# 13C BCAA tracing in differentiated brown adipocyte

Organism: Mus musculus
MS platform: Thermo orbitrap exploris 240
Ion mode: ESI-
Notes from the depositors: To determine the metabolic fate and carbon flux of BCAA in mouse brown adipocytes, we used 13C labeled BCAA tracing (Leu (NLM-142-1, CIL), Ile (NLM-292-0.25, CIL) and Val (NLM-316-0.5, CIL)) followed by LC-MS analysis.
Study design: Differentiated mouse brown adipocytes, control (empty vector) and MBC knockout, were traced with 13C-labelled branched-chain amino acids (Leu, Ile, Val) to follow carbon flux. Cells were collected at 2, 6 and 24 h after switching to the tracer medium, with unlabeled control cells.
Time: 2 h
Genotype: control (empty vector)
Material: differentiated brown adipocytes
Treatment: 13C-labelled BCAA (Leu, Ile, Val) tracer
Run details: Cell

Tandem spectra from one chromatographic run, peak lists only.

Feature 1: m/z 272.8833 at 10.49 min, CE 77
116.9286 999
99.9258 313
272.8831 180
154.9476 109
176.9066 43
254.8711 40
254.8857 39

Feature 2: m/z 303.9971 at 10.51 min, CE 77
61.9883 999

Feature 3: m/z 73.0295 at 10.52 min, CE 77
73.0295 999
44.9982 80

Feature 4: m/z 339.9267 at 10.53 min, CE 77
61.9884 999
79.9575 33

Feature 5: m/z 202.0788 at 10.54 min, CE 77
137.9406 999
66.0098 192
102.1086 189
188.0294 152
161.0350 149
151.9941 145

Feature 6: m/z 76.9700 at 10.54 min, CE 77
76.9701 999
59.9673 70

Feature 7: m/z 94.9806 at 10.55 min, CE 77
76.9701 999
94.9807 646

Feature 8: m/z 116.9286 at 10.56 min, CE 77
116.9287 999
99.9258 316

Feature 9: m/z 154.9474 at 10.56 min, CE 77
154.9474 999
59.0138 765
76.9700 222
94.9807 35

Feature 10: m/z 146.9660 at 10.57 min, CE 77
61.9884 999
45.9935 35

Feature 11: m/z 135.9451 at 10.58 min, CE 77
109.9421 999
135.9452 803

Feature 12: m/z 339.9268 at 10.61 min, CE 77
61.9883 999
79.9574 45
183.0121 41

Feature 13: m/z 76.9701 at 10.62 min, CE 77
76.9701 999
59.9673 71

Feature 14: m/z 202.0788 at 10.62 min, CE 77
137.9409 999
119.0169 338
127.8546 264
174.2267 241

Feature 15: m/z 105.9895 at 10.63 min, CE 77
59.9965 999
105.9895 233
93.2699 42
50.4596 40
43.0982 39

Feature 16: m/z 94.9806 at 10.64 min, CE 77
76.9701 999
94.9806 663

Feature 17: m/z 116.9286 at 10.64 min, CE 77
116.9286 999
99.9258 303

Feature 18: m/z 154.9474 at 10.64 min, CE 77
154.9475 999
59.0139 711
76.9701 212
94.9807 34

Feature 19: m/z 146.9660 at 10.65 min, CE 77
61.9883 999

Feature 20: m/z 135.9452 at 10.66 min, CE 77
109.9421 999
135.9452 790

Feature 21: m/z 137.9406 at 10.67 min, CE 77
111.9376 999
137.9406 783

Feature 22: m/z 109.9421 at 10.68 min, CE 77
109.9421 999
41.9985 37
83.9244 19
80.0707 16

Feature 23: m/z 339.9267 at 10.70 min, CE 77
61.9884 999
79.9574 67
183.0121 61

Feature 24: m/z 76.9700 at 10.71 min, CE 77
76.9701 999
59.9673 73

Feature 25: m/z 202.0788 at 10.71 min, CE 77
137.9408 999
161.1154 316
143.9212 303
47.2301 296
112.1553 296
93.2248 281
54.6324 264

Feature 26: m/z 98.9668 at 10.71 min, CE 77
59.0139 999
41.9986 539
60.9931 250
74.8838 224
58.9171 212
71.9935 208

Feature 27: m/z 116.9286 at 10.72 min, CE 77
116.9286 999
99.9258 325

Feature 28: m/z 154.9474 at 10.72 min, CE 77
154.9474 999
59.0138 701
76.9701 223
94.9807 29
85.0043 23

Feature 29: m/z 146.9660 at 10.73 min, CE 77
61.9884 999
45.9934 32

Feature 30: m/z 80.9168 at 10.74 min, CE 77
80.9169 999
78.9592 15
51.3320 12

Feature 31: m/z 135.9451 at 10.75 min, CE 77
109.9421 999
135.9452 771

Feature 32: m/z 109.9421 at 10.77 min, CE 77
109.9421 999
41.9986 39
51.9364 19
65.9580 16

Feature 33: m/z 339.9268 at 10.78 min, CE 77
61.9884 999
79.9573 70
183.0126 38

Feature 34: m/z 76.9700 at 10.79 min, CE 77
76.9701 999
59.9673 74

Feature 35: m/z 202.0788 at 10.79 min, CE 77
137.9408 999
159.0098 410
49.2155 259
81.2119 213
73.3710 196

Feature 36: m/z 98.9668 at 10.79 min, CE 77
59.0139 999
41.9985 694
60.9932 242

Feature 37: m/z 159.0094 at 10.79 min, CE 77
119.0170 999
159.0096 951
129.0561 338
76.9702 263
116.9402 194
114.9203 130
60.0441 100
131.1346 100
134.0239 94

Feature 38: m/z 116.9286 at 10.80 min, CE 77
116.9286 999
99.9258 308

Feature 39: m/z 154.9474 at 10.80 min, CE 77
154.9475 999
59.0139 689
76.9701 212

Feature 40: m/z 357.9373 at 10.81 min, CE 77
61.9883 999
276.9325 54

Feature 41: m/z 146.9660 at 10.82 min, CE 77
61.9883 999
45.9934 36

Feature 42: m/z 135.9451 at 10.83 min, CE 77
109.9421 999
135.9452 793

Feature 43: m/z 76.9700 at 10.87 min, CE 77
76.9700 999
59.9673 76

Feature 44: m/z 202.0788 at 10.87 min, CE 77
137.9409 999
66.0099 363
159.0099 296
97.1323 216

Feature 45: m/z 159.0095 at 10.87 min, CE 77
119.0171 999
159.0095 824
76.9702 397
129.0561 372
116.9397 189
60.9753 151
75.9624 124
42.9063 95
72.9646 90

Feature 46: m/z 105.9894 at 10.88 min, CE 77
59.9966 999
105.9894 253
92.8773 42
89.0882 37

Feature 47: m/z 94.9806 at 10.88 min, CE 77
76.9701 999
94.9806 655

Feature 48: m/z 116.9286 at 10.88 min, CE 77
116.9287 999
99.9259 300

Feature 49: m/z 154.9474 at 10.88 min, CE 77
154.9475 999
59.0139 767
76.9701 226
94.9808 39

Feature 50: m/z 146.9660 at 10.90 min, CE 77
61.9883 999

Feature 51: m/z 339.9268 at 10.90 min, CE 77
61.9884 999
79.9574 61
183.0122 45

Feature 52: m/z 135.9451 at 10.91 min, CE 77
109.9421 999
135.9452 756

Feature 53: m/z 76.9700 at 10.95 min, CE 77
76.9701 999
59.9673 71

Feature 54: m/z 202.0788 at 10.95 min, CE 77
137.9409 999
59.0022 279
125.8983 258
83.0551 255
113.0790 225

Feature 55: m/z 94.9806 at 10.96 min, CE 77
76.9701 999
94.9806 641

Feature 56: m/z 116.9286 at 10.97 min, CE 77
116.9286 999
99.9258 310

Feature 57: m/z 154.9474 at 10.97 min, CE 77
154.9475 999
59.0139 671
76.9700 182
94.9806 29

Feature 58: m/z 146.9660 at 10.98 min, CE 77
61.9884 999
45.9934 34

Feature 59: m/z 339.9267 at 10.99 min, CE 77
61.9884 999
79.9574 53
183.0125 52

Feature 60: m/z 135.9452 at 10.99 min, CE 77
109.9421 999
135.9452 766

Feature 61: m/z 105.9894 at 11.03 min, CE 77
59.9965 999
105.9895 234
52.9295 41
55.0222 41

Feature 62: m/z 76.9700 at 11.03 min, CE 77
76.9701 999
59.9673 66

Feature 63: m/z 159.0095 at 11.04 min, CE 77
119.0171 999
159.0095 945
76.9701 478
116.9401 203
129.0556 157
60.9752 131
114.9204 85
